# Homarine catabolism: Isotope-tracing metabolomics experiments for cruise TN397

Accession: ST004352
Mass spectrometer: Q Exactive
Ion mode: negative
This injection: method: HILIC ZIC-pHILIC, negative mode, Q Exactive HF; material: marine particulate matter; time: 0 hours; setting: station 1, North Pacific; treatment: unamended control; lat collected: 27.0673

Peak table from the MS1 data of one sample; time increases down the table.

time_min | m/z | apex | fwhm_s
2.09 | 164.0822 | 1.2e5 | 21
2.09 | 135.0302 | 1.1e5 | 16
2.09 | 115.0291 | 1.1e5 | 16
2.09 | 151.0617 | 1.1e5 | 14
2.09 | 174.0666 | 1.1e5 | 5
2.09 | 134.0588 | 8.4e4 | 27
2.09 | 176.0823 | 8.1e4 | 36
2.09 | 149.0824 | 7.8e4 | 25
2.09 | 211.0734 | 7.6e4 | 22
2.09 | 187.0732 | 7.2e4 | 25
2.09 | 164.0458 | 7.1e4 | 20
2.09 | 230.1047 | 7.1e4 | 25
2.09 | 158.0544 | 6.4e4 | 18
2.09 | 243.0997 | 6.1e4 | 9
2.09 | 176.0571 | 6.1e4 | 20
2.09 | 124.0577 | 5.9e4 | 18
2.09 | 115.0502 | 5.8e4 | 21
2.09 | 241.0847 | 5.7e4 | 6
2.09 | 169.0864 | 5.2e4 | 15
2.09 | 170.0466 | 4.7e4 | 9
2.09 | 222.9696 | 4.4e4 | 8
2.09 | 178.0728 | 4.3e4 | 7
2.11 | 112.0505 | 1.1e5 | 7
2.11 | 119.0353 | 8.4e4 | 32
2.11 | 199.0734 | 8.0e4 | 20
2.11 | 100.0029 | 6.2e4 | 27
2.11 | 193.0728 | 5.9e4 | 14
2.11 | 221.1545 | 4.9e4 | 21
2.11 | 115.0138 | 4.9e4 | 11
2.12 | 117.0910 | 8.1e4 | 29
2.12 | 105.0546 | 7.9e4 | 7
2.12 | 61.0430 | 4.9e4 | 14
2.12 | 115.0058 | 4.8e4 | 50
2.14 | 199.0610 | 1.9e5 | 14
2.15 | 61.0175 | 4.7e5 | 12
2.15 | 193.1078 | 1.2e5 | 7
2.15 | 164.8992 | 6.8e4 | 5
2.15 | 136.8908 | 4.8e4 | 6
2.17 | 213.0891 | 1.2e5 | 15
2.17 | 155.0353 | 8.6e4 | 33
2.17 | 120.0193 | 7.7e4 | 4
2.17 | 261.1346 | 7.2e4 | 6
2.17 | 179.0569 | 6.5e4 | 13
2.17 | 227.1046 | 5.1e4 | 19
2.17 | 151.0504 | 4.4e4 | 6
2.18 | 114.9352 | 8.4e4 | 30
2.18 | 154.0614 | 4.6e4 | 10
2.20 | 137.9396 | 1.9e5 | 13
2.20 | 228.0699 | 6.3e4 | 4
2.21 | 283.1189 | 7.9e4 | 8
2.23 | 74.9896 | 2.9e5 | 5
2.23 | 92.0205 | 2.6e5 | 5
2.23 | 187.0612 | 2.3e5 | 9
2.24 | 93.0002 | 3.7e5 | 5
2.24 | 93.0179 | 1.8e5 | 5
2.24 | 146.0544 | 7.5e4 | 37
2.24 | 228.0888 | 6.3e4 | 20
2.24 | 82.9598 | 6.2e4 | 38
2.24 | 237.0892 | 6.0e4 | 22
2.24 | 164.0653 | 4.6e4 | 15
2.26 | 200.0938 | 1.6e5 | 28
2.26 | 143.0704 | 1.3e5 | 9
2.26 | 156.9957 | 1.2e5 | 5
2.26 | 204.0886 | 8.6e4 | 31
2.26 | 196.0624 | 7.1e4 | 13
2.26 | 238.1276 | 5.0e4 | 25
2.26 | 243.0997 | 4.6e4 | 9
2.26 | 139.9372 | 4.1e4 | 6
2.27 | 314.0845 | 9.6e4 | 5
2.27 | 108.0444 | 9.4e4 | 8
2.27 | 152.9854 | 7.7e4 | 11
2.27 | 218.1046 | 6.7e4 | 18
2.27 | 68.0242 | 6.0e4 | 12
2.29 | 245.0667 | 3.9e5 | 4
2.29 | 117.0546 | 3.0e5 | 5
2.29 | 417.2287 | 2.5e5 | 5
2.29 | 173.0455 | 1.7e5 | 8
2.29 | 201.0772 | 1.4e5 | 16
2.29 | 159.1020 | 1.3e5 | 4
2.29 | 99.0440 | 1.1e5 | 5
2.29 | 117.0447 | 8.4e4 | 8
2.29 | 211.9112 | 7.5e4 | 5
2.29 | 227.0562 | 6.4e4 | 6
2.29 | 349.2025 | 6.4e4 | 4
2.29 | 187.0977 | 6.0e4 | 18
2.29 | 157.0114 | 6.0e4 | 22
2.29 | 111.0077 | 5.6e4 | 5
2.29 | 212.2359 | 5.5e4 | 4
2.30 | 207.1023 | 3.9e5 | 5
2.30 | 129.0547 | 3.0e5 | 5
2.30 | 186.1128 | 2.5e5 | 4
2.30 | 99.0076 | 1.5e5 | 5
2.30 | 215.0999 | 1.4e5 | 6
2.30 | 204.1237 | 1.2e5 | 5
2.30 | 61.9981 | 1.2e5 | 29
2.30 | 216.1075 | 1.1e5 | 4
2.30 | 182.0942 | 1.0e5 | 5
2.30 | 211.0972 | 7.4e4 | 5
2.30 | 415.2126 | 7.1e4 | 6
2.30 | 180.0781 | 6.6e4 | 6
2.30 | 202.1099 | 4.3e4 | 6
2.33 | 61.0360 | 1.1e5 | 13
2.35 | 76.9868 | 5.0e5 | 9
2.36 | 169.0975 | 2.2e5 | 39
2.36 | 93.0192 | 5.5e4 | 11
2.40 | 61.0269 | 9.1e4 | 20
2.40 | 90.9702 | 6.9e4 | 21
2.41 | 213.0879 | 5.3e4 | 5
2.41 | 115.0502 | 4.6e4 | 12
2.43 | 222.9697 | 4.7e4 | 24
2.44 | 61.0175 | 3.1e5 | 14
2.46 | 122.0348 | 2.2e5 | 5
2.46 | 226.9883 | 4.3e4 | 6
2.47 | 91.0389 | 4.7e4 | 19
2.50 | 154.9978 | 5.8e4 | 10
2.52 | 101.0345 | 5.2e4 | 13
2.52 | 61.0085 | 4.6e4 | 6
2.56 | 108.0386 | 9.8e4 | 9
2.56 | 188.0573 | 8.6e4 | 9
2.56 | 179.0568 | 8.0e4 | 6
2.56 | 85.0396 | 6.2e4 | 14
2.56 | 178.0616 | 5.4e4 | 27
2.56 | 149.0541 | 5.4e4 | 9
2.56 | 116.0343 | 4.2e4 | 16
2.58 | 193.0728 | 6.6e4 | 7
2.58 | 93.0276 | 5.8e4 | 17
2.58 | 243.1000 | 5.5e4 | 6
2.58 | 207.0877 | 5.3e4 | 16
2.58 | 164.0570 | 5.1e4 | 9
2.59 | 122.0349 | 3.8e5 | 5
2.59 | 174.0778 | 1.5e5 | 5
2.59 | 146.0463 | 8.6e4 | 12
2.59 | 213.0893 | 8.3e4 | 11
2.59 | 230.1047 | 7.9e4 | 7
2.59 | 203.0933 | 7.9e4 | 24
2.59 | 239.1056 | 7.7e4 | 5
2.59 | 169.0514 | 7.1e4 | 13
2.59 | 96.0444 | 6.8e4 | 11
2.59 | 196.0625 | 6.6e4 | 13
2.59 | 61.0430 | 5.9e4 | 7
2.59 | 176.0823 | 5.8e4 | 5
2.59 | 61.2216 | 5.6e4 | 16
2.59 | 209.0452 | 5.6e4 | 9
2.59 | 187.0733 | 5.5e4 | 5
2.59 | 157.0114 | 5.5e4 | 15
2.59 | 211.0735 | 5.4e4 | 8
2.59 | 189.0889 | 5.3e4 | 10
2.59 | 119.0478 | 4.8e4 | 10
2.59 | 112.0142 | 4.7e4 | 11
2.61 | 90.0086 | 3.5e5 | 11
2.61 | 190.0729 | 1.5e5 | 10
2.61 | 199.0734 | 1.1e5 | 6
2.61 | 117.0193 | 1.0e5 | 9
2.61 | 156.0559 | 1.0e5 | 12
2.61 | 147.0303 | 8.5e4 | 12
2.61 | 146.0544 | 7.2e4 | 20
2.61 | 151.0505 | 7.2e4 | 10
2.61 | 143.0352 | 6.9e4 | 9
2.61 | 155.0355 | 6.7e4 | 6
2.61 | 147.0555 | 6.2e4 | 5
2.61 | 237.0895 | 6.2e4 | 7
2.61 | 137.0710 | 5.6e4 | 6
2.61 | 137.0539 | 5.0e4 | 6
2.61 | 99.0553 | 4.6e4 | 5
2.61 | 241.0845 | 4.5e4 | 6
2.61 | 110.0712 | 4.3e4 | 16
2.62 | 148.0620 | 1.2e5 | 15
2.62 | 160.0620 | 1.2e5 | 12
2.62 | 80.0242 | 8.2e4 | 8
2.62 | 159.0304 | 6.4e4 | 16
2.62 | 139.0616 | 5.6e4 | 11
2.62 | 160.0701 | 4.2e4 | 6
2.64 | 228.0889 | 6.7e4 | 18
2.65 | 114.9351 | 1.4e5 | 5
2.65 | 221.1544 | 4.9e4 | 25
2.67 | 336.3278 | 8.4e4 | 28
2.67 | 265.1295 | 6.9e4 | 16
2.67 | 215.0095 | 4.3e4 | 7
2.68 | 76.9868 | 2.9e5 | 7
2.68 | 114.9351 | 1.5e5 | 9
2.68 | 337.9062 | 8.1e4 | 10
2.70 | 473.2834 | 4.2e4 | 6
2.70 | 79.9562 | 4.0e4 | 5
2.71 | 116.9334 | 9.7e4 | 8
2.73 | 91.0389 | 4.7e4 | 6
2.73 | 107.0491 | 4.1e4 | 9
2.75 | 61.0015 | 3.4e5 | 8
2.75 | 136.8908 | 5.1e4 | 33
2.75 | 93.0194 | 4.7e4 | 6
2.75 | 115.0026 | 4.5e4 | 23
2.76 | 210.0592 | 1.6e5 | 28
2.78 | 213.0737 | 1.6e5 | 13
2.78 | 122.0237 | 6.1e4 | 30
2.79 | 146.9651 | 6.8e4 | 7
2.79 | 139.9372 | 5.1e4 | 12
2.81 | 121.0590 | 7.2e4 | 23
2.82 | 174.0666 | 9.3e4 | 33
2.82 | 143.0351 | 6.2e4 | 6
2.82 | 151.0504 | 6.0e4 | 16
2.82 | 189.0889 | 4.4e4 | 16
